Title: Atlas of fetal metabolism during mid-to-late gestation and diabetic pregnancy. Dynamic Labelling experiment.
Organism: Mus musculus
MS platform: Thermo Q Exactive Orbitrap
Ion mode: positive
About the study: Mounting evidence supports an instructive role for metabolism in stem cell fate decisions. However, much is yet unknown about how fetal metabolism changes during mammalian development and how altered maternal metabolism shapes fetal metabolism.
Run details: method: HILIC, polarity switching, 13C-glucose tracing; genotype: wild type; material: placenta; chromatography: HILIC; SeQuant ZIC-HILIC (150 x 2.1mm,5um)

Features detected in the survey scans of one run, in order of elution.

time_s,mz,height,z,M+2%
407,169.049,1.0e4,-,-
407,227.102,1.0e4,-,-
410,212.086,1.2e5,-,-
410,209.073,8.2e4,-,-
410,280.109,8.0e4,-,-
410,234.096,7.6e4,-,-
410,255.117,7.4e4,-,-
410,215.094,7.1e4,-,-
410,277.099,6.5e4,-,-
410,288.138,6.3e4,-,-
410,283.121,5.3e4,1,-
410,810.131,4.6e4,-,-
410,168.069,4.4e4,-,-
410,212.108,4.4e4,-,-
410,246.181,3.7e4,-,-
410,198.043,3.2e4,-,-
410,125.071,3.0e4,-,-
410,212.064,2.4e4,-,-
410,147.076,2.3e4,-,-
410,205.118,2.0e4,-,-
410,205.060,1.9e4,-,-
410,98.060,1.6e4,-,-
410,109.076,1.6e4,-,-
410,120.081,1.6e4,-,-
410,216.086,1.4e4,-,-
410,97.076,1.2e4,-,-
410,153.102,1.0e4,-,-
410,123.117,1.0e4,-,-
410,177.054,9.8e3,-,-
410,382.121,9.6e3,-,-
410,269.093,9.4e3,-,-
410,335.196,9.3e3,-,-
410,128.082,8.4e3,-,-
414,354.076,1.1e5,-,-
414,122.070,8.3e4,-,-
414,174.087,7.6e4,-,-
414,252.144,6.5e4,-,-
414,124.087,5.9e4,-,-
414,121.063,5.4e4,-,-
414,256.081,4.0e4,-,-
414,174.076,3.7e4,-,-
414,83.061,3.6e4,-,-
414,121.028,3.3e4,-,-
414,146.081,3.2e4,-,-
414,565.164,2.9e4,-,-
414,154.086,2.2e4,-,-
414,173.092,2.2e4,-,-
414,385.003,1.9e4,-,-
414,260.171,1.8e4,-,-
414,195.088,1.5e4,-,-
414,215.103,1.3e4,-,-
414,123.081,1.2e4,-,-
414,96.089,1.1e4,-,-
414,173.137,1.0e4,-,-
414,111.117,9.8e3,-,-
414,135.102,9.5e3,-,-
414,245.149,8.3e3,-,-
414,439.210,8.3e3,-,-
417,219.047,1.1e5,-,-
417,401.213,5.3e4,-,-
417,120.061,5.1e4,-,-
417,158.154,3.1e4,-,-
417,250.150,2.6e4,-,-
417,371.023,8.9e3,-,-
420,290.134,1.2e5,-,-
420,367.164,6.3e4,-,-
420,335.094,6.2e4,-,-
420,152.047,5.2e4,-,-
420,419.315,2.5e4,-,-
420,302.070,2.5e4,-,-
420,176.092,2.1e4,-,-
420,139.050,2.1e4,-,-
420,99.056,1.8e4,-,-
420,391.283,1.4e4,-,-
423,111.056,7.4e4,-,-
429,86.096,1.1e5,-,-
429,487.198,7.2e4,-,-
429,98.982,4.6e4,-,-
429,91.054,3.2e4,-,-
432,87.056,7.9e4,-,-
432,87.079,6.5e4,-,-
432,71.072,5.2e4,-,-
432,452.178,5.1e4,-,-
432,344.072,4.4e4,-,-
435,127.019,1.1e5,-,-
435,231.093,5.9e4,-,-
435,112.109,4.8e4,-,-
435,441.182,3.3e4,-,-
439,309.128,1.1e5,1,-
439,170.057,6.5e4,-,-
442,130.159,1.0e5,-,-
442,398.032,9.3e4,-,-
442,92.017,9.3e4,-,-
442,775.071,7.2e4,-,-
442,273.018,6.6e4,-,-
442,102.128,6.1e4,-,-
445,152.093,6.5e4,-,-
445,112.039,3.4e4,-,-
445,177.123,2.4e4,-,-
445,225.053,2.2e4,-,-
448,131.047,9.2e4,-,-
448,147.069,7.1e4,-,-
448,358.163,6.7e4,-,-
448,147.066,3.8e4,-,-
448,367.149,3.5e4,-,-
448,130.060,2.2e4,-,-
448,252.144,1.8e4,-,-
448,104.062,1.6e4,-,-
448,146.081,1.5e4,-,-
451,191.040,1.1e5,-,-
451,177.024,5.1e4,-,-
451,127.087,3.9e4,-,-
451,225.123,3.1e4,-,-
451,128.082,2.6e4,-,-
451,130.041,1.9e4,-,-
451,103.059,1.9e4,-,-
451,147.056,1.4e4,-,-
451,345.077,1.3e4,-,-
451,581.139,1.3e4,-,-
451,114.119,1.1e4,-,-
454,278.124,6.1e4,-,-
454,351.079,5.0e4,-,-
454,392.033,3.8e4,-,-
454,126.091,2.3e4,-,-
454,97.028,1.8e4,-,-
454,110.060,1.5e4,-,-
454,469.070,1.4e4,-,-
458,87.056,1.1e5,-,-
458,116.034,5.7e4,-,-
458,708.078,2.6e4,-,-
458,724.082,2.4e4,-,-
458,564.049,2.3e4,-,-
458,260.074,1.7e4,-,-
458,378.115,1.7e4,-,-
458,128.954,1.6e4,-,-
458,875.202,1.6e4,-,-
458,384.220,1.3e4,-,-
458,199.169,1.2e4,-,-
458,265.072,1.0e4,-,-
461,542.067,9.6e4,1,-
461,446.186,7.9e4,-,-
461,261.144,7.1e4,-,-
461,524.057,5.7e4,-,-
461,637.134,5.6e4,-,-
461,219.047,5.4e4,-,-
461,320.217,5.1e4,-,-
461,219.134,4.8e4,-,-
461,428.035,4.2e4,-,-
461,323.144,4.0e4,-,-
461,669.131,4.0e4,-,-
461,345.126,3.2e4,-,-
461,220.081,3.1e4,-,-
461,178.123,2.7e4,-,-
461,128.071,2.4e4,-,-
461,161.136,2.4e4,-,-
461,288.119,2.1e4,-,-
461,326.237,2.0e4,-,-
461,238.092,2.0e4,-,-
461,261.155,2.0e4,-,-
461,161.128,1.7e4,-,-
461,73.901,1.6e4,-,-
461,160.097,1.6e4,-,-
461,139.050,1.2e4,-,-
461,335.196,1.0e4,-,-
461,124.039,8.2e3,-,-
464,364.063,1.0e5,-,-
464,270.064,7.6e4,1,-
464,559.176,5.9e4,1,-
464,142.086,5.7e4,-,-
464,673.189,5.2e4,-,-
464,266.123,4.8e4,-,-
464,370.071,4.7e4,-,-
464,212.081,4.1e4,-,-
464,168.032,3.5e4,-,-
464,162.123,3.3e4,-,-
464,272.076,3.0e4,-,-
464,315.158,2.7e4,-,-
464,276.084,2.7e4,-,-
464,244.165,2.0e4,-,-
464,141.113,2.0e4,-,-
464,121.028,1.8e4,-,-
464,167.034,1.8e4,-,-
464,212.075,1.7e4,-,-
464,291.084,1.6e4,-,-
464,673.350,1.6e4,-,-
464,232.082,1.5e4,-,-
464,248.112,1.3e4,-,-
464,293.091,1.2e4,-,-
464,80.050,1.2e4,-,-
464,145.097,9.0e3,-,-
468,101.060,1.1e5,-,-
468,100.076,9.7e4,-,-
468,310.056,7.5e4,1,-
468,204.134,6.4e4,-,-
468,222.107,5.4e4,-,-
468,361.182,3.3e4,-,-
468,288.105,3.3e4,-,-
468,344.065,3.1e4,-,-
468,316.076,2.9e4,-,-
468,272.171,2.8e4,-,-
